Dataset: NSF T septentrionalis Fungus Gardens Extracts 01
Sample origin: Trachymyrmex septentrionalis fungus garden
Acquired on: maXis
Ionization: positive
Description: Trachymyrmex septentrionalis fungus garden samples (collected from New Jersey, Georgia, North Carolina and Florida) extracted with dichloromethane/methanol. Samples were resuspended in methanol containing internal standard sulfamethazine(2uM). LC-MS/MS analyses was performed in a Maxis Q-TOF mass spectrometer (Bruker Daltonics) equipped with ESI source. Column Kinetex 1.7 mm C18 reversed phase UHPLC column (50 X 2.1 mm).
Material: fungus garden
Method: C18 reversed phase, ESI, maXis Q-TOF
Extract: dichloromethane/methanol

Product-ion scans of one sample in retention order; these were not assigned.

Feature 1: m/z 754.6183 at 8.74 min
184.074 35, 474.378 22,
498.374 15, 597.485 14,
671.518 47, 736.607 100,
737.610 44, 738.608 14,
751.589 19, 752.597 17

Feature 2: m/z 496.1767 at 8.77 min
227.081 16, 240.267 22,
301.052 17, 325.110 17,
378.097 100, 379.097 25,
418.129 30, 476.238 19,
494.584 18, 496.174 64

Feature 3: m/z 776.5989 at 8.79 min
184.076 31, 502.409 29,
689.528 17, 690.561 17,
760.613 40, 761.609 14,
762.624 36, 774.587 20,
774.627 25, 776.606 100

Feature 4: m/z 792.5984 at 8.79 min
184.074 100, 498.377 46,
499.384 37, 512.361 35,
692.511 44, 756.582 48,
758.589 68, 774.592 81,
775.585 59, 792.599 93

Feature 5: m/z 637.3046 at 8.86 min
299.136 6, 313.268 6,
322.279 6, 337.024 18,
341.013 6, 393.088 24,
394.094 6, 525.189 6,
635.380 8, 637.300 100

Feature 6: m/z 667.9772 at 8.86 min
186.123 50, 251.181 91,
369.309 59, 433.480 62,
447.291 80, 505.332 63,
573.496 55, 665.457 100,
665.571 73, 666.456 79

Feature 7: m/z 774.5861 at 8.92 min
409.174 4, 474.382 4,
496.364 25, 497.363 13,
498.366 4, 687.507 4,
689.542 14, 756.578 100,
757.577 41, 758.583 11

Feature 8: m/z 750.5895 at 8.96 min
456.366 12, 474.380 35,
498.383 16, 514.366 10,
573.487 11, 734.589 21,
736.604 100, 747.537 10,
748.621 12, 750.589 91

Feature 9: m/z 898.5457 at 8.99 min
184.074 9, 304.075 8,
311.261 7, 595.470 100,
596.481 39, 597.476 10,
599.500 10, 879.499 8,
896.514 8, 898.539 9

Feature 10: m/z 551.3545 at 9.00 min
185.080 32, 207.061 8,
297.233 11, 379.213 10,
439.225 27, 440.248 8,
491.330 33, 493.354 12,
549.340 13, 551.360 100

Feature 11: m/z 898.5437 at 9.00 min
220.038 18, 268.055 13,
285.006 11, 429.088 11,
595.469 100, 596.472 46,
597.486 13, 601.504 11,
759.594 11, 782.600 14

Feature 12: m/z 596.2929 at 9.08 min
209.156 2, 282.060 3,
284.327 2, 315.234 2,
423.291 4, 441.211 4,
497.290 6, 498.274 3,
594.427 2, 596.292 100
